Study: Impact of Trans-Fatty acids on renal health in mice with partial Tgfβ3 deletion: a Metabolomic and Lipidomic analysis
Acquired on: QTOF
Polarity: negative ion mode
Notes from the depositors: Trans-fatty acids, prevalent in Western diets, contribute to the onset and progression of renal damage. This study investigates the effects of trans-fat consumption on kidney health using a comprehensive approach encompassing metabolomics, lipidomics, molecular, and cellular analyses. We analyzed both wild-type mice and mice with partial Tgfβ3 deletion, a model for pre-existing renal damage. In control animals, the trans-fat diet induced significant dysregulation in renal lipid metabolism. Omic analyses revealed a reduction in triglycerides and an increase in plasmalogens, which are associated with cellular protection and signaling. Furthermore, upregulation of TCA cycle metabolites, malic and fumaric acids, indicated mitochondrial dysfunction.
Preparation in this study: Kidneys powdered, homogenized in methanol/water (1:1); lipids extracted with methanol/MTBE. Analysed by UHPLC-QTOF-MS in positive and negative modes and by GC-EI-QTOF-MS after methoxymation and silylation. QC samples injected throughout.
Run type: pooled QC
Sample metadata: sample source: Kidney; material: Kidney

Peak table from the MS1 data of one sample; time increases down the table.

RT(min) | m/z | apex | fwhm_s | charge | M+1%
15.95 | 910.454 | 2.1e3 | 49 | - | -
15.95 | 795.569 | 1.7e3 | 33 | - | -
15.95 | 831.950 | 1.3e3 | 232 | - | -
15.95 | 846.456 | 9.3e2 | 13 | - | -
15.96 | 901.502 | 2.4e3 | 50 | - | -
15.96 | 704.555 | 1.3e3 | 25 | - | -
15.98 | 1023.440 | 1.6e3 | 42 | 1 | 75
15.98 | 909.451 | 1.2e3 | 41 | - | -
16.00 | 1058.550 | 1.2e3 | 38 | - | -
16.01 | 978.443 | 1.1e3 | 44 | - | -
16.01 | 735.478 | 9.0e2 | 11 | - | -
16.03 | 954.529 | 9.0e2 | 25 | - | -
16.05 | 711.540 | 1.9e3 | 27 | 1 | 51
16.05 | 984.541 | 1.4e3 | 47 | 1 | 67
16.06 | 718.539 | 2.3e3 | 16 | 1 | 49
16.06 | 703.544 | 1.8e3 | 25 | - | -
16.06 | 176.950 | 9.7e2 | 7 | - | -
16.06 | 820.398 | 9.2e2 | 10 | - | -
16.08 | 134.988 | 2.2e3 | 126 | - | -
16.08 | 820.561 | 1.5e3 | 50 | - | -
16.08 | 956.455 | 1.5e3 | 52 | - | -
16.08 | 962.470 | 1.2e3 | 58 | - | -
16.10 | 818.587 | 2.5e3 | 33 | 1 | 51
16.10 | 930.646 | 1.1e3 | 13 | 1 | 71
16.10 | 895.568 | 9.2e2 | 24 | - | -
16.10 | 928.570 | 9.1e2 | 15 | - | -
16.11 | 900.576 | 1.9e3 | 51 | 1 | 36
16.11 | 968.558 | 1.2e3 | 63 | - | -
16.11 | 851.577 | 1.1e3 | 16 | - | -
16.11 | 310.964 | 9.0e2 | 13 | - | -
16.13 | 853.642 | 2.9e3 | 30 | - | -
16.13 | 962.142 | 1.0e3 | 90 | - | -
16.13 | 142.897 | 9.4e2 | 9 | - | -
16.13 | 609.558 | 9.2e2 | 11 | - | -
16.15 | 968.484 | 1.8e3 | 57 | - | -
16.16 | 977.132 | 2.6e3 | 123 | - | -
16.16 | 974.566 | 1.4e3 | 36 | 1 | 58
16.18 | 1029.547 | 1.0e3 | 11 | - | -
16.18 | 1006.702 | 9.3e2 | 8 | - | -
16.18 | 132.868 | 8.9e2 | 29 | - | -
16.20 | 1028.058 | 2.0e3 | 11 | 2 | 111
16.20 | 221.025 | 1.1e3 | 47 | - | -
16.20 | 90.998 | 9.2e2 | 49 | - | -
16.20 | 533.021 | 9.1e2 | 29 | - | -
16.21 | 764.368 | 1.5e3 | 24 | - | -
16.21 | 969.491 | 1.2e3 | 58 | - | -
16.21 | 607.039 | 8.9e2 | 49 | - | -
16.23 | 904.570 | 1.6e3 | 26 | - | -
16.23 | 751.474 | 1.0e3 | 16 | - | -
16.25 | 758.418 | 1.4e3 | 17 | 1 | 53
16.25 | 904.112 | 1.3e3 | 91 | - | -
16.25 | 796.398 | 1.2e3 | 18 | - | -
16.25 | 331.983 | 9.0e2 | 32 | - | -
16.26 | 768.447 | 1.7e3 | 18 | 1 | 49
16.26 | 739.496 | 1.4e3 | 19 | 1 | 53
16.26 | 725.480 | 1.3e3 | 16 | - | -
16.28 | 797.534 | 1.7e3 | 39 | - | -
16.28 | 777.474 | 1.3e3 | 15 | 1 | 50
16.28 | 1036.471 | 1.1e3 | 62 | - | -
16.28 | 883.618 | 1.1e3 | 22 | - | -
16.30 | 762.369 | 2.3e3 | 21 | 1 | 49
16.30 | 728.478 | 1.8e3 | 15 | - | -
16.30 | 851.566 | 1.0e3 | 60 | - | -
16.31 | 871.600 | 3.0e3 | 12 | - | -
16.31 | 783.429 | 2.0e3 | 16 | - | -
16.31 | 145.897 | 9.9e2 | 45 | - | -
16.33 | 976.131 | 3.1e3 | 124 | - | -
16.33 | 1152.761 | 2.9e3 | 12 | 1 | 74
16.33 | 826.640 | 2.7e3 | 14 | - | -
16.33 | 1042.670 | 2.1e3 | 18 | 1 | 59
16.33 | 181.926 | 9.2e2 | 11 | - | -
16.36 | 872.612 | 1.7e3 | 21 | - | -
16.36 | 888.675 | 1.2e3 | 17 | - | -
16.36 | 956.530 | 9.3e2 | 7 | - | -
16.36 | 90.905 | 9.2e2 | 39 | - | -
16.38 | 1032.719 | 1.0e3 | 9 | - | -
16.41 | 920.472 | 2.7e3 | 16 | 1 | 52
16.41 | 919.468 | 2.6e3 | 16 | - | -
16.41 | 978.507 | 2.3e3 | 20 | 1 | 65
16.41 | 926.571 | 1.9e3 | 45 | - | -
16.41 | 875.580 | 1.8e3 | 35 | - | -
16.41 | 904.505 | 1.7e3 | 20 | 1 | 73
16.41 | 972.492 | 1.2e3 | 21 | 1 | 62
16.41 | 874.470 | 9.8e2 | 15 | 1 | 65
16.43 | 860.542 | 3.5e3 | 17 | 1 | 64
16.43 | 788.537 | 2.1e3 | 11 | - | -
16.43 | 988.462 | 1.7e3 | 14 | 1 | 56
16.43 | 890.586 | 1.5e3 | 51 | - | -
16.43 | 912.540 | 1.5e3 | 33 | - | -
16.43 | 942.561 | 1.3e3 | 38 | - | -
16.43 | 987.458 | 1.1e3 | 16 | - | -
16.43 | 920.555 | 1.1e3 | 29 | - | -
16.43 | 956.515 | 1.0e3 | 22 | - | -
16.43 | 1046.493 | 9.4e2 | 21 | 1 | 87
16.43 | 936.530 | 9.0e2 | 44 | - | -
16.45 | 1002.708 | 1.2e3 | 10 | 1 | 61
16.46 | 874.577 | 3.1e3 | 35 | - | -
16.46 | 730.573 | 1.6e3 | 39 | - | -
16.46 | 927.571 | 9.4e2 | 42 | - | -
16.48 | 739.563 | 1.5e3 | 27 | - | -
16.48 | 994.559 | 8.9e2 | 47 | - | -
16.50 | 925.595 | 1.6e3 | 39 | - | -
16.50 | 144.992 | 1.0e3 | 15 | - | -
16.51 | 891.602 | 9.0e2 | 15 | 1 | 83
16.51 | 821.493 | 9.0e2 | 13 | - | -
16.53 | 662.572 | 2.4e3 | 14 | 1 | 44
16.53 | 754.557 | 1.4e3 | 35 | - | -
16.53 | 862.533 | 1.3e3 | 19 | - | -
16.53 | 762.536 | 1.2e3 | 65 | - | -
16.53 | 1178.779 | 1.1e3 | 14 | - | -
16.53 | 992.570 | 1.0e3 | 91 | - | -
16.53 | 128.933 | 9.0e2 | 29 | - | -
16.55 | 846.666 | 3.5e3 | 14 | 1 | 56
16.55 | 795.545 | 1.9e3 | 15 | 1 | 45
16.55 | 897.478 | 1.3e3 | 21 | - | -
16.56 | 924.587 | 2.5e3 | 82 | - | -
16.56 | 848.535 | 1.3e3 | 22 | 1 | 51
16.56 | 938.484 | 9.7e2 | 13 | - | -
16.56 | 97.932 | 8.9e2 | 38 | - | -
16.58 | 963.459 | 1.6e3 | 14 | 1 | 94
16.58 | 1032.451 | 1.0e3 | 16 | - | -
16.60 | 880.510 | 2.1e3 | 17 | 1 | 72
16.60 | 852.655 | 1.7e3 | 13 | - | -
16.60 | 914.577 | 1.4e3 | 25 | - | -
16.60 | 845.550 | 1.1e3 | 45 | - | -
16.60 | 932.512 | 1.1e3 | 17 | - | -
16.60 | 850.470 | 1.1e3 | 11 | - | -
16.61 | 990.708 | 2.3e3 | 16 | 1 | 74
16.61 | 836.475 | 1.4e3 | 21 | 1 | 64
16.61 | 948.498 | 1.4e3 | 21 | - | -
16.61 | 826.446 | 1.1e3 | 10 | - | -
16.61 | 898.480 | 1.0e3 | 19 | - | -
16.63 | 954.507 | 2.4e3 | 21 | 1 | 58
16.63 | 1022.494 | 1.2e3 | 20 | 1 | 61
16.63 | 908.595 | 1.1e3 | 89 | - | -
16.63 | 1000.508 | 1.0e3 | 17 | - | -
16.65 | 896.474 | 3.0e3 | 17 | - | -
16.65 | 895.470 | 2.7e3 | 16 | - | -
16.65 | 913.578 | 2.5e3 | 30 | - | -
16.65 | 999.503 | 9.0e2 | 13 | - | -
16.66 | 729.474 | 1.4e3 | 19 | 1 | 46
16.66 | 695.546 | 9.4e2 | 27 | - | -
16.68 | 841.615 | 3.6e3 | 58 | - | -
16.68 | 911.556 | 1.3e3 | 22 | - | -
16.68 | 1014.571 | 1.0e3 | 21 | - | -
16.68 | 146.957 | 9.6e2 | 7 | - | -
16.70 | 703.474 | 1.4e3 | 13 | - | -
16.71 | 948.592 | 2.3e3 | 31 | 1 | 50
16.71 | 829.095 | 1.2e3 | 121 | - | -
16.71 | 738.370 | 1.1e3 | 15 | - | -
16.73 | 728.554 | 3.5e3 | 32 | 1 | 37
16.73 | 793.600 | 1.4e3 | 23 | - | -
16.73 | 758.426 | 1.1e3 | 15 | - | -
16.73 | 90.905 | 1.0e3 | 9 | - | -
16.76 | 844.646 | 3.1e3 | 15 | 1 | 62
16.76 | 790.383 | 2.5e3 | 23 | - | -
16.76 | 780.492 | 2.5e3 | 22 | 1 | 36
16.76 | 798.646 | 1.6e3 | 14 | 1 | 58
16.76 | 727.488 | 9.4e2 | 13 | - | -
16.78 | 748.398 | 1.6e3 | 19 | - | -
16.78 | 872.681 | 1.6e3 | 14 | 1 | 59
16.78 | 868.608 | 1.4e3 | 38 | - | -
16.78 | 842.618 | 1.2e3 | 65 | - | -
16.78 | 860.582 | 1.1e3 | 27 | - | -
16.78 | 717.440 | 1.1e3 | 13 | - | -
16.78 | 176.950 | 9.6e2 | 10 | - | -
16.80 | 801.562 | 9.5e2 | 23 | - | -
16.80 | 158.893 | 9.0e2 | 29 | - | -
16.81 | 788.385 | 3.1e3 | 24 | 1 | 53
16.81 | 791.386 | 1.1e3 | 21 | - | -
16.81 | 1168.792 | 9.3e2 | 9 | 1 | 75
16.81 | 281.985 | 9.2e2 | 51 | - | -
16.83 | 986.713 | 1.8e3 | 10 | 1 | 55
16.83 | 689.591 | 1.3e3 | 19 | - | -
16.85 | 794.463 | 2.2e3 | 18 | 1 | 56
16.85 | 765.513 | 1.7e3 | 22 | - | -
16.85 | 979.130 | 1.3e3 | 118 | - | -
16.85 | 785.437 | 1.1e3 | 16 | 1 | 79
16.86 | 751.494 | 1.4e3 | 21 | - | -
16.86 | 930.571 | 9.5e2 | 12 | - | -
16.88 | 876.676 | 2.6e3 | 13 | 1 | 47
16.88 | 869.610 | 9.3e2 | 15 | - | -
16.90 | 886.549 | 1.9e3 | 41 | - | -
16.90 | 844.604 | 1.3e3 | 25 | - | -
16.91 | 688.588 | 2.6e3 | 19 | - | -
16.91 | 822.414 | 1.5e3 | 16 | 1 | 57
16.91 | 145.898 | 9.1e2 | 14 | - | -
16.91 | 161.894 | 9.0e2 | 31 | - | -
16.93 | 777.487 | 1.4e3 | 24 | 1 | 42
16.93 | 803.490 | 1.4e3 | 25 | 1 | 61
16.93 | 812.385 | 9.2e2 | 16 | - | -
16.95 | 969.582 | 1.4e3 | 35 | - | -
16.95 | 737.491 | 1.3e3 | 15 | - | -
16.95 | 1036.565 | 1.3e3 | 33 | - | -
16.95 | 1178.776 | 1.3e3 | 16 | - | -
16.95 | 814.549 | 1.2e3 | 77 | - | -
16.95 | 738.497 | 1.1e3 | 10 | - | -
16.95 | 176.950 | 1.1e3 | 50 | - | -
16.96 | 906.613 | 1.6e3 | 58 | - | -
16.96 | 165.939 | 1.1e3 | 217 | - | -
